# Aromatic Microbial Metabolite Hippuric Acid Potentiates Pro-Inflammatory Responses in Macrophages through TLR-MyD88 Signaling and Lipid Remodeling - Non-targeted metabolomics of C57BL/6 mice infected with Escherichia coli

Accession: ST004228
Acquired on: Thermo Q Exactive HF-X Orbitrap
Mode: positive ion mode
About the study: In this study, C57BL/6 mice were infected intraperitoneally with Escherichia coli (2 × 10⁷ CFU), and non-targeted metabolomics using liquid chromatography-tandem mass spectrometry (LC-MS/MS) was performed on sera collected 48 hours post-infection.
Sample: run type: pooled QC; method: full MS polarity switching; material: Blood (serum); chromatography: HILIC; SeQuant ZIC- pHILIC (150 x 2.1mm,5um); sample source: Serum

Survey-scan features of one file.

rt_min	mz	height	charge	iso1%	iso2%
2.81	94.065	4.7e5	-	-	-
2.81	131.107	4.5e5	-	-	-
2.81	536.372	4.3e5	-	-	-
2.81	198.113	3.6e5	-	-	-
2.81	555.365	3.3e5	-	-	-
2.81	157.123	2.8e5	-	-	-
2.82	136.040	6.8e6	-	-	-
2.82	231.073	5.7e6	-	-	-
2.82	274.184	4.6e6	-	-	-
2.82	147.077	4.4e6	-	-	-
2.82	188.092	4.2e6	-	-	-
2.82	231.134	3.1e6	-	-	-
2.82	188.071	3.0e6	-	-	-
2.82	462.198	2.8e6	-	-	-
2.82	177.066	2.7e6	-	-	-
2.82	288.217	2.5e6	-	-	-
2.82	209.118	2.5e6	-	-	-
2.82	130.087	2.5e6	-	-	-
2.82	172.097	2.4e6	-	-	-
2.82	201.103	2.4e6	-	-	-
2.82	159.092	1.9e6	-	-	-
2.82	248.070	1.8e6	-	-	-
2.82	130.065	1.7e6	-	-	-
2.82	188.067	1.6e6	-	-	-
2.82	251.128	1.6e6	-	-	-
2.82	152.071	1.5e6	-	-	-
2.82	156.041	1.4e6	-	-	-
2.82	168.066	1.3e6	-	-	-
2.82	232.118	1.2e6	-	-	-
2.82	231.044	1.2e6	-	-	-
2.82	360.275	1.1e6	-	-	-
2.82	151.087	1.1e6	-	-	-
2.82	108.045	9.8e5	-	-	-
2.82	205.098	9.6e5	-	-	-
2.82	286.202	8.6e5	-	-	-
2.82	154.063	7.7e5	-	-	-
2.82	249.185	6.5e5	-	-	-
2.82	154.087	6.1e5	-	-	-
2.82	201.347	5.3e5	-	-	-
2.82	538.034	5.1e5	-	-	-
2.82	105.070	4.5e5	-	-	-
2.82	88.040	4.2e5	-	-	-
2.84	243.098	2.2e6	-	-	-
2.84	125.071	2.2e6	-	-	-
2.84	177.087	2.0e6	-	-	-
2.84	243.108	1.7e6	-	-	-
2.84	190.087	1.5e6	-	-	-
2.84	204.123	1.4e6	-	-	-
2.84	130.050	1.0e6	-	-	-
2.84	153.063	8.2e5	-	-	-
2.84	106.065	7.5e5	-	-	-
2.84	548.203	5.9e5	-	-	-
2.84	122.060	3.8e5	-	-	-
2.84	337.260	3.6e5	-	-	-
2.86	116.071	4.5e6	-	-	-
2.86	154.098	2.6e6	-	-	-
2.86	207.175	6.0e5	-	-	-
2.86	332.244	6.0e5	-	-	-
2.86	237.185	4.6e5	-	-	-
2.88	169.061	5.7e6	1	7	-
2.88	104.107	3.8e6	-	-	-
2.88	263.103	7.6e5	-	-	-
2.88	226.144	6.2e5	-	-	-
2.88	543.039	5.3e5	-	-	-
2.88	269.139	5.1e5	-	-	-
2.88	195.077	4.5e5	-	-	-
2.88	120.045	4.5e5	-	-	-
2.88	261.145	3.6e5	-	-	-
2.88	474.196	3.6e5	-	-	-
2.88	469.313	2.8e5	-	-	-
2.88	332.120	2.8e5	-	-	-
2.90	248.168	1.8e6	-	-	-
2.90	530.294	1.1e6	-	-	-
2.90	276.108	5.9e5	-	-	-
2.90	231.142	4.6e5	-	-	-
2.90	140.071	3.8e5	-	-	-
2.90	153.128	3.6e5	-	-	-
2.90	166.087	3.2e5	-	-	-
2.92	158.082	1.6e6	-	-	-
2.92	134.081	4.3e5	-	-	-
2.94	109.032	1.4e6	-	-	-
2.94	277.103	9.7e5	-	-	-
2.94	496.312	3.8e5	-	-	-
2.94	140.082	3.0e5	-	-	-
2.94	128.071	3.0e5	-	-	-
2.94	256.131	3.0e5	-	-	-
2.94	171.138	2.8e5	-	-	-
2.94	240.153	2.7e5	-	-	-
2.95	297.145	1.7e6	1	13	-
2.95	520.363	6.2e5	-	-	-
2.95	366.168	5.3e5	-	-	-
2.95	279.134	5.3e5	-	-	-
2.95	191.165	3.7e5	-	-	-
2.95	216.123	3.0e5	-	-	-
2.95	213.093	2.7e5	-	-	-
2.97	55.148	3.0e6	-	-	-
2.97	233.093	2.6e6	-	-	-
2.97	380.257	2.5e6	1	20	-
2.97	142.087	1.7e6	-	-	-
2.97	222.053	4.1e5	-	-	-
2.97	478.328	3.6e5	-	-	-
2.99	250.094	1.5e6	-	-	-
2.99	264.269	6.6e5	-	-	-
2.99	245.114	3.3e5	-	-	-
3.01	206.082	4.2e6	1	12	-
3.01	314.342	1.2e6	1	23	-
3.03	100.076	1.8e6	-	-	-
3.03	160.097	1.3e6	-	-	-
3.03	151.062	1.2e6	-	-	-
3.03	400.245	3.2e5	-	-	-
3.03	378.241	3.2e5	-	-	-
3.03	223.108	3.0e5	-	-	-
3.03	218.139	3.0e5	-	-	-
3.03	598.318	2.9e5	-	-	-
3.05	258.170	3.6e5	-	-	-
3.07	142.087	3.3e6	1	9	-
3.07	217.119	2.2e6	1	11	-
3.07	267.172	4.4e5	-	-	-
3.07	124.087	3.3e5	-	-	-
3.09	302.124	7.6e5	-	-	-
3.09	436.161	6.7e5	-	-	-
3.09	574.318	3.8e5	-	-	-
3.10	195.123	7.0e6	-	-	-
3.10	168.069	4.4e5	-	-	-
3.10	213.107	4.2e5	-	-	-
3.10	127.112	3.6e5	-	-	-
3.10	212.089	3.6e5	-	-	-
3.12	192.066	2.1e6	1	11	-
3.12	146.060	1.2e6	-	-	-
3.12	102.055	6.5e5	-	-	-
3.12	219.175	3.0e5	-	-	-
3.14	382.272	5.9e5	-	-	-
3.14	127.076	3.4e5	-	-	-
3.16	190.108	3.0e6	1	10	-
3.16	520.364	3.4e5	-	-	-
3.18	176.038	4.6e5	-	-	-
3.18	304.212	4.5e5	-	-	-
3.18	75.056	3.9e5	-	-	-
3.20	186.086	4.9e6	-	-	-
3.20	164.092	3.0e5	-	-	-
3.22	132.066	3.5e6	1	5	-
3.22	90.055	9.8e5	-	-	-
3.22	118.123	2.9e5	-	-	-
3.23	355.160	3.7e5	-	-	-
3.25	246.170	5.8e6	1	11	-
3.25	337.150	4.6e5	-	-	-
3.25	220.124	3.1e5	-	-	-
3.25	113.071	2.9e5	-	-	-
3.27	136.076	1.1e6	-	-	-
3.27	182.082	4.3e5	-	-	-
3.27	173.165	2.8e5	-	-	-
3.29	224.092	3.1e6	1	11	-
3.29	202.108	2.4e6	-	-	-
3.29	117.055	6.4e5	-	-	-
3.29	323.182	4.2e5	-	-	-
3.29	178.087	3.5e5	-	-	-
3.31	99.044	7.6e5	-	-	-
3.31	240.072	5.6e5	-	-	-
3.31	229.082	3.6e5	-	-	-
3.31	221.115	2.8e5	-	-	-
3.33	214.091	2.6e6	-	-	-
3.33	184.097	1.1e6	-	-	-
3.33	332.152	8.2e5	-	-	-
3.33	246.115	8.0e5	-	-	-
3.33	55.029	6.0e5	-	-	-
3.33	55.029	4.7e5	-	-	-
3.33	220.112	4.3e5	-	-	-
3.35	242.100	1.1e6	-	-	-
3.35	195.088	6.5e5	-	-	-
3.35	81.034	5.9e5	-	-	-
3.35	53.023	5.6e5	-	-	-
3.35	53.024	4.4e5	-	-	-
3.35	220.125	4.0e5	-	-	-
3.37	113.035	3.8e6	1	4	-
3.37	74.060	1.0e6	-	-	-
3.37	137.046	6.6e5	-	-	-
3.37	220.111	2.8e5	-	-	-
3.38	186.086	4.7e6	-	-	-
3.38	213.099	4.6e6	-	-	-
3.38	212.102	8.6e5	-	-	-
3.38	168.033	7.7e5	-	-	-
3.38	222.123	6.2e5	-	-	-
3.38	212.091	4.8e5	-	-	-
3.38	220.114	4.4e5	-	-	-
3.38	383.218	3.2e5	-	-	-
3.40	420.319	4.3e5	-	-	-
3.40	324.092	3.6e5	-	-	-
3.42	126.022	5.3e5	-	-	-
3.42	280.155	4.8e5	-	-	-
3.42	196.081	3.6e5	-	-	-
3.44	171.113	6.2e6	-	-	-
3.44	173.067	2.2e6	-	-	-
3.44	87.056	3.5e5	-	-	-
3.46	286.104	6.4e5	-	-	-
3.46	172.153	6.4e5	-	-	-
3.46	318.136	4.4e5	-	-	-
3.46	130.061	3.9e5	-	-	-
3.46	203.111	3.6e5	-	-	-
3.50	220.137	7.0e5	-	-	-
3.50	154.061	6.3e5	-	-	-
